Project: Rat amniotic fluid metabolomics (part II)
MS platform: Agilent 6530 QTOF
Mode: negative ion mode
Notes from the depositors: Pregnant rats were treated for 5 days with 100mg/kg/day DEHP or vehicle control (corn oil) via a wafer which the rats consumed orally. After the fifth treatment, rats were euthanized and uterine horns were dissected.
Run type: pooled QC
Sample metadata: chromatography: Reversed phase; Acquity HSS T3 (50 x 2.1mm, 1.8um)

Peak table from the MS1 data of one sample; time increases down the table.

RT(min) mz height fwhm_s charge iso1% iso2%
0.10 248.960 1.8e3 4 - - -
0.15 248.963 1.5e3 5 - - -
0.43 248.961 1.8e3 18 - - -
0.46 162.839 4.6e3 2 - - -
0.46 160.841 4.1e3 2 - - -
0.46 148.949 4.2e3 4 - - -
0.46 166.924 3.4e3 3 - - -
0.46 170.870 2.2e3 2 - - -
0.46 215.868 2.1e3 2 - - -
0.47 278.908 9.9e3 4 - - -
0.47 408.870 6.6e3 2 1 21 36
0.47 294.886 6.0e3 4 - - -
0.47 590.841 1.9e3 3 - - -
0.47 150.946 1.6e3 3 - - -
0.48 392.892 7.4e3 4 1 26 45
0.48 130.967 5.3e3 5 - - -
0.48 280.905 4.4e3 4 - - -
0.48 538.834 4.1e3 2 - - -
0.48 376.913 2.3e3 3 - - -
0.48 524.848 2.3e3 5 - - -
0.49 808.770 7.7e3 2 1 34 -
0.49 522.853 5.5e3 3 - - -
0.49 636.833 4.8e3 2 - - -
0.49 694.789 4.7e3 3 - - -
0.49 422.888 4.5e3 3 1 30 -
0.49 652.813 4.1e3 3 1 26 -
0.49 308.907 3.5e3 4 - - -
0.49 552.844 3.4e3 3 - - -
0.49 178.950 3.3e3 4 - - -
0.49 438.865 2.7e3 3 - - -
0.49 720.816 2.6e3 2 1 66 64
0.49 246.959 2.5e3 3 - - -
0.49 938.734 2.2e3 2 - - -
0.49 923.753 2.1e3 2 - - -
0.49 635.842 1.9e3 2 - - -
0.49 682.805 1.5e3 2 - - -
0.49 115.990 1.4e3 4 - - -
0.49 801.782 1.4e3 2 - - -
0.50 662.832 1.0e4 3 1 48 45
0.50 776.813 7.4e3 3 1 71 73
0.50 388.938 6.8e3 3 1 36 -
0.50 387.941 5.9e3 3 - - -
0.50 506.873 4.8e3 5 - - -
0.50 620.851 4.2e3 4 - - -
0.50 906.769 4.0e3 2 1 86 -
0.50 536.866 3.9e3 3 - - -
0.50 292.931 3.7e3 4 - - -
0.50 761.828 2.8e3 2 - - -
0.50 892.779 2.7e3 2 - - -
0.50 727.811 2.6e3 2 - - -
0.50 766.792 2.4e3 3 1 51 -
0.50 750.810 2.4e3 2 - - -
0.50 924.751 2.2e3 2 - - -
0.50 769.815 2.2e3 2 - - -
0.50 890.792 2.0e3 3 - - -
0.50 899.775 1.9e3 2 - - -
0.50 849.783 1.9e3 2 - - -
0.50 785.300 1.9e3 2 - - -
0.50 654.822 1.8e3 3 - - -
0.50 793.291 1.7e3 2 - - -
0.50 116.987 1.6e3 4 - - -
0.50 842.297 1.6e3 2 - - -
0.50 613.832 1.5e3 2 - - -
0.50 734.820 1.4e3 2 - - -
0.51 860.779 3.3e3 3 - - -
0.51 748.815 2.2e3 2 - - -
0.51 974.758 2.0e3 2 - - -
0.51 877.786 2.0e3 2 - - -
0.51 716.838 1.9e3 4 - - -
0.51 875.796 1.5e3 2 - - -
0.51 570.846 1.1e4 2 - - -
0.51 340.946 9.7e3 2 - - -
0.51 600.861 9.1e3 3 - - -
0.51 114.989 8.7e3 5 - - -
0.51 556.877 5.6e3 2 - - -
0.51 602.865 4.6e3 2 - - -
0.51 746.802 3.9e3 5 - - -
0.51 584.882 3.2e3 3 - - -
0.51 754.821 2.3e3 3 - - -
0.51 454.927 2.3e3 3 - - -
0.51 574.857 2.1e3 5 - - -
0.51 586.880 1.9e3 3 - - -
0.52 690.842 9.9e3 2 - - -
0.52 638.835 8.3e3 2 - - -
0.52 706.824 6.3e3 2 - - -
0.52 842.795 4.2e3 4 - - -
0.52 820.801 3.7e3 3 - - -
0.53 712.839 1.0e4 2 - - -
0.53 462.879 5.3e3 2 - - -
0.53 394.893 4.5e3 2 - - -
0.53 864.797 3.5e3 3 - - -
0.53 630.877 3.2e3 3 - - -
0.53 760.834 2.5e3 4 - - -
0.53 947.793 1.6e3 2 - - -
0.54 332.922 1.1e4 2 - - -
0.54 598.855 9.3e3 2 - - -
0.54 264.934 7.5e3 2 - - -
0.54 128.959 3.0e3 2 - - -
0.55 504.866 5.3e3 2 - - -
0.55 572.854 4.9e3 2 - - -
0.55 216.937 3.6e3 3 - - -
0.55 580.866 3.5e3 3 - - -
0.56 230.900 1.1e4 2 - - -
0.56 313.065 9.6e3 2 - - -
0.56 291.083 9.5e3 2 - - -
0.56 213.085 9.1e3 3 - - -
0.56 240.928 8.3e3 2 - - -
0.56 357.029 7.3e3 2 - - -
0.56 356.846 6.2e3 2 - - -
0.56 414.987 6.0e3 2 - - -
0.56 351.016 4.1e3 3 - - -
0.56 172.940 3.8e3 2 - - -
0.56 199.069 3.6e3 2 - - -
0.56 222.049 4.0e3 2 - - -
0.56 590.859 3.1e3 2 - - -
0.56 588.862 2.7e3 2 - - -
0.56 354.847 2.6e3 3 - - -
0.56 606.833 2.6e3 2 - - -
0.56 648.818 2.1e3 2 - - -
0.56 546.878 1.7e3 2 - - -
0.61 96.887 5.5e3 3 - - -
0.61 590.833 4.0e3 3 - - -
0.61 824.684 2.8e3 5 - - -
0.61 588.837 2.8e3 3 - - -
0.61 648.794 2.7e3 3 - - -
0.61 842.660 2.5e3 5 - - -
0.61 764.718 2.2e3 3 - - -
0.61 508.887 1.6e3 3 - - -
0.61 165.000 1.1e4 3 - - -
0.61 326.719 1.0e4 3 - - -
0.61 284.733 8.9e3 3 - - -
0.61 328.717 7.8e3 3 - - -
0.61 195.009 7.2e3 3 - - -
0.61 384.679 6.4e3 3 - - -
0.61 154.842 6.0e3 3 - - -
0.61 472.912 5.8e3 3 - - -
0.61 286.731 5.7e3 3 - - -
0.61 282.737 5.5e3 3 - - -
0.61 203.964 4.4e3 3 - - -
0.61 168.816 4.3e3 3 - - -
0.61 342.694 4.2e3 3 - - -
0.61 344.691 4.2e3 3 - - -
0.61 166.820 4.1e3 3 - - -
0.61 226.774 2.9e3 3 - - -
0.61 548.847 2.2e3 3 - - -
0.61 526.860 1.6e3 3 - - -
0.62 108.865 6.1e3 3 - - -
0.62 110.861 4.4e3 3 - - -
0.63 258.940 6.7e3 3 - - -
0.63 154.886 4.7e3 5 - - -
0.63 488.886 2.3e3 3 - - -
0.64 955.973 1.1e4 7 1 20 37
0.64 795.004 2.5e3 5 - - -
0.64 810.976 1.7e3 4 - - -
0.65 130.999 2.5e3 4 - - -
0.66 225.984 2.4e3 3 - - -
0.66 883.099 1.8e3 2 - - -
0.66 981.161 1.7e3 4 - - -
0.66 972.144 1.5e3 2 - - -
0.66 817.148 9.1e3 3 1 32 -
0.66 985.176 7.7e3 3 1 39 14
0.66 666.097 2.4e3 3 - - -
0.66 330.042 2.2e3 4 - - -
0.66 797.166 1.7e3 4 - - -
0.66 689.072 1.5e3 3 - - -
0.67 747.088 3.0e3 5 - - -
0.67 673.107 1.7e3 5 - - -
0.68 695.089 5.7e3 4 - - -
0.68 979.164 5.3e3 6 1 35 -
0.68 885.105 4.0e3 3 - - -
0.68 717.074 3.6e3 3 - - -
0.69 757.048 9.7e3 2 1 27 -
0.69 857.115 8.8e3 4 1 37 18
0.69 955.091 7.8e3 2 - - -
0.69 977.076 4.8e3 2 1 37 -
0.69 879.096 4.7e3 3 1 35 -
0.69 625.039 4.6e3 3 - - -
0.69 656.983 3.4e3 2 - - -
0.69 422.987 2.3e3 3 - - -
0.69 873.078 1.6e3 3 - - -
0.70 635.000 7.3e3 3 - - -
0.70 835.130 5.6e3 4 1 31 17
0.70 735.063 4.4e3 3 1 27 -
0.70 557.991 3.7e3 3 1 36 -
0.70 971.064 2.8e3 2 - - -
0.70 613.009 2.2e3 3 - - -
0.70 872.068 1.6e3 3 - - -
0.70 994.116 1.6e3 14 - - -
0.72 725.104 1.1e4 9 1 24 13
0.73 659.058 2.1e3 4 1 36 -
0.74 972.135 5.3e3 12 1 73 -
0.74 703.128 2.3e3 9 1 27 -
0.75 217.019 8.8e3 3 - - -
0.75 950.155 3.6e3 10 1 75 29
0.75 922.227 3.0e3 7 1 23 -
0.75 773.181 2.2e3 12 - - -
0.75 482.090 2.0e3 4 - - -
0.75 412.031 1.6e3 3 - - -
0.75 960.171 1.6e3 8 - - -
0.76 943.208 8.0e3 9 1 24 -
0.76 390.054 5.8e3 7 - - -
0.76 645.092 3.5e3 11 - - -
0.76 981.147 1.7e3 8 - - -
0.76 583.172 1.5e3 4 - - -
0.76 959.174 4.1e3 9 1 35 -
0.76 417.079 2.5e3 9 1 23 -
0.77 913.209 4.8e3 8 1 42 18
0.77 133.014 4.3e3 5 - - -
0.77 289.036 3.3e3 3 - - -
0.77 391.048 3.1e3 4 - - -
0.77 273.072 2.0e3 6 - - -
0.77 293.240 1.7e3 6 - - -
0.77 461.113 1.6e3 16 - - -
0.79 411.035 1.0e4 10 - - -
0.79 315.045 9.7e3 10 1 13 -
0.80 487.079 3.8e3 6 1 23 -
0.80 644.104 3.1e3 14 - - -
0.80 254.980 1.6e3 10 - - -
0.81 974.146 1.5e3 12 - - -
0.81 126.997 8.3e3 4 - - -
0.81 96.968 7.4e3 11 - - -
0.81 629.129 4.5e3 13 1 26 -
0.81 557.020 2.0e3 5 1 32 -
0.82 186.043 8.3e3 5 - - -
0.82 353.001 1.8e3 8 - - -
0.83 643.106 1.1e4 14 - - -
0.83 112.036 1.8e3 2 - - -
0.84 218.066 5.6e3 4 - - -
0.84 233.076 2.4e3 11 - - -
0.84 985.167 2.3e3 10 1 38 20
0.84 391.053 2.1e3 3 - - -
0.84 68.996 1.6e3 7 - - -
0.85 240.048 9.2e3 4 1 13 -
0.85 658.064 7.9e3 14 1 35 -
0.85 257.077 7.6e3 3 - - -
0.85 164.011 7.3e3 4 - - -
0.85 185.993 6.3e3 4 - - -
0.85 308.096 4.7e3 4 1 15 -
0.85 166.009 3.7e3 3 - - -
0.85 187.993 2.4e3 5 - - -
0.85 146.044 2.2e3 4 - - -
0.85 486.070 2.1e3 4 - - -
0.85 466.076 1.9e3 6 1 20 -
0.85 226.013 1.8e3 4 - - -
0.85 464.087 1.7e3 4 - - -
0.86 329.036 9.6e3 11 - - -
0.86 318.045 2.3e3 4 - - -
0.86 296.058 2.2e3 5 - - -
0.86 112.039 2.2e3 4 - - -
0.86 113.020 2.0e3 4 - - -
0.86 458.075 1.7e3 3 - - -
0.86 289.037 1.6e3 3 - - -
0.86 480.056 1.5e3 4 - - -
0.86 298.007 1.4e3 5 - - -
0.86 665.089 4.4e3 10 - - -
0.86 131.033 1.6e3 5 - - -
0.87 116.070 4.4e3 6 - - -
0.87 351.020 3.8e3 10 - - -
0.87 680.048 2.2e3 7 - - -
0.87 135.029 1.9e3 14 - - -
0.87 190.027 1.9e3 5 - - -
0.87 304.999 1.5e3 6 - - -
0.88 433.018 3.1e3 10 - - -
0.88 687.070 2.4e3 9 1 27 -
0.88 289.042 1.8e3 4 - - -
0.89 116.034 4.7e3 5 - - -
0.89 101.024 4.3e3 6 - - -
0.89 393.005 2.9e3 8 - - -
0.89 371.021 1.7e3 8 - - -
0.89 504.079 1.6e3 9 - - -
0.90 148.042 2.5e3 9 - - -
0.90 817.145 2.4e3 10 1 33 -
0.90 494.198 1.5e3 4 - - -
0.90 257.023 1.5e3 4 - - -
0.91 243.061 7.1e3 4 1 11 6
0.91 157.011 7.0e3 6 - - -
0.91 281.048 1.9e3 5 - - -
0.91 235.007 1.5e3 5 - - -
0.91 503.073 8.0e3 8 - - -
0.91 148.979 4.8e3 11 - - -
0.91 217.024 4.6e3 4 - - -
0.91 175.022 4.0e3 4 - - -
0.91 525.055 3.0e3 7 - - -
0.91 456.007 2.0e3 11 - - -
0.91 346.050 2.0e3 5 - - -
0.92 119.035 8.2e3 12 1 10 -
0.92 258.998 2.4e3 10 - - -
0.92 519.047 2.3e3 6 1 28 -
0.92 205.032 1.8e3 3 - - -
0.92 826.455 1.5e3 3 1 32 -
0.92 270.092 1.5e3 6 - - -
0.93 189.040 6.7e3 3 - - -
0.93 226.977 3.8e3 5 - - -
0.93 497.063 3.3e3 8 1 26 -
0.93 188.052 3.0e3 2 - - -
0.93 208.976 2.9e3 9 - - -
0.93 333.092 1.8e3 7 - - -
0.93 534.004 1.7e3 7 1 52 -
0.93 601.047 1.7e3 9 - - -
0.94 224.979 9.9e3 6 - - -
0.94 160.060 4.1e3 4 - - -
0.94 307.036 2.8e3 3 - - -
0.94 336.992 2.3e3 4 - - -
0.94 391.047 2.1e3 6 - - -
0.94 373.010 1.9e3 8 - - -
0.94 693.083 1.9e3 9 - - -
0.94 124.014 1.5e3 7 - - -
0.95 115.004 5.2e3 3 - - -
0.95 187.000 4.1e3 6 - - -
0.95 286.971 3.5e3 8 - - -
0.95 203.004 2.4e3 4 - - -
0.95 414.989 2.3e3 6 - - -
0.95 270.959 2.2e3 6 - - -
0.95 185.055 2.1e3 5 - - -
0.95 385.030 1.7e3 5 - - -
0.95 579.064 1.6e3 10 - - -
0.95 347.023 1.5e3 4 - - -
0.96 671.100 5.1e3 13 1 33 -
0.96 717.083 2.8e3 6 1 37 -
0.96 183.015 2.7e3 7 - - -
0.96 325.015 2.6e3 5 - - -
0.96 543.045 2.6e3 13 - - -
0.96 587.011 1.6e3 5 1 28 -
0.96 403.012 6.6e3 5 1 19 -
0.96 133.049 3.7e3 4 - - -
0.96 319.000 1.8e3 5 - - -
0.96 826.094 1.5e3 10 - - -
0.96 418.993 1.5e3 2 - - -
0.97 571.038 6.3e3 5 1 21 10
0.97 397.002 5.9e3 6 1 19 -
0.97 601.040 1.8e3 6 1 25 -
0.98 695.101 7.9e3 6 1 27 -
0.98 397.000 4.9e3 8 1 22 -
0.98 565.025 2.6e3 6 1 20 -
0.98 711.070 2.6e3 7 1 27 -
0.98 617.018 2.6e3 6 - - -
0.98 202.999 2.2e3 4 - - -
0.98 733.049 1.8e3 6 - - -
0.98 885.110 1.7e3 6 1 39 -
0.99 589.022 3.3e3 6 1 23 -
0.99 565.029 2.8e3 4 1 19 -
0.99 549.055 2.8e3 9 1 28 -
0.99 288.039 2.7e3 4 - - -
0.99 663.000 2.3e3 8 - - -
0.99 479.006 1.6e3 5 - - -
0.99 931.092 1.6e3 6 1 38 -
0.99 909.110 1.5e3 6 1 41 -
1.00 289.032 1.1e4 6 1 11 -
1.00 589.019 3.5e3 6 1 22 -
1.00 611.006 3.3e3 5 1 23 -
1.00 623.026 1.8e3 5 - - -
1.00 673.114 1.6e3 7 - - -
1.00 739.061 1.6e3 6 - - -
1.01 289.035 1.1e4 3 1 11 -
1.01 500.979 1.9e3 7 - - -
1.01 689.084 1.7e3 7 - - -
1.01 130.997 1.6e3 5 - - -
1.01 391.032 3.4e3 3 - - -
1.01 87.008 2.2e3 9 - - -
1.01 803.029 1.6e3 4 - - -
1.02 435.956 3.8e3 5 - - -
1.02 656.990 3.7e3 6 - - -
1.02 849.016 3.4e3 5 1 37 -
1.03 635.006 1.0e4 5 1 20 11
1.03 558.003 5.2e3 9 1 28 10
1.03 855.030 4.2e3 4 1 33 -
1.03 871.000 3.0e3 5 1 31 -
1.03 219.009 2.5e3 5 - - -
1.03 719.098 2.5e3 7 1 24 -
1.03 738.992 1.6e3 3 1 27 -
1.04 527.073 1.1e4 12 1 21 -
1.04 288.986 7.1e3 4 - - -
1.04 741.081 5.2e3 7 1 26 -
1.04 524.981 4.9e3 5 1 15 -
1.04 442.982 4.1e3 9 1 14 13
1.04 217.019 2.8e3 6 - - -
1.04 174.009 2.5e3 3 - - -
1.04 772.013 2.0e3 7 1 42 -
1.04 735.067 1.9e3 4 1 33 -
1.04 877.010 1.9e3 5 1 27 -
1.04 235.002 1.6e3 7 - - -
1.04 955.088 1.5e3 6 - - -
1.04 518.963 1.5e3 6 - - -
1.05 221.065 3.1e3 6 1 17 -
1.05 757.052 2.0e3 8 - - -
1.05 207.048 1.7e3 18 - - -
1.06 448.991 5.6e3 4 - - -
1.06 442.979 4.7e3 9 1 12 11
1.06 213.000 4.3e3 5 - - -
1.06 325.013 1.8e3 5 - - -
1.06 546.965 1.5e3 3 - - -
1.06 259.006 4.9e3 9 - - -
1.06 307.032 1.9e3 5 - - -
1.07 331.027 9.8e3 4 1 13 -
1.07 73.030 4.2e3 5 - - -
1.07 353.011 2.5e3 3 1 21 -
1.07 332.953 2.4e3 8 - - -
1.07 280.987 2.2e3 6 - - -
1.07 272.956 2.1e3 6 - - -
1.07 387.014 2.0e3 8 - - -
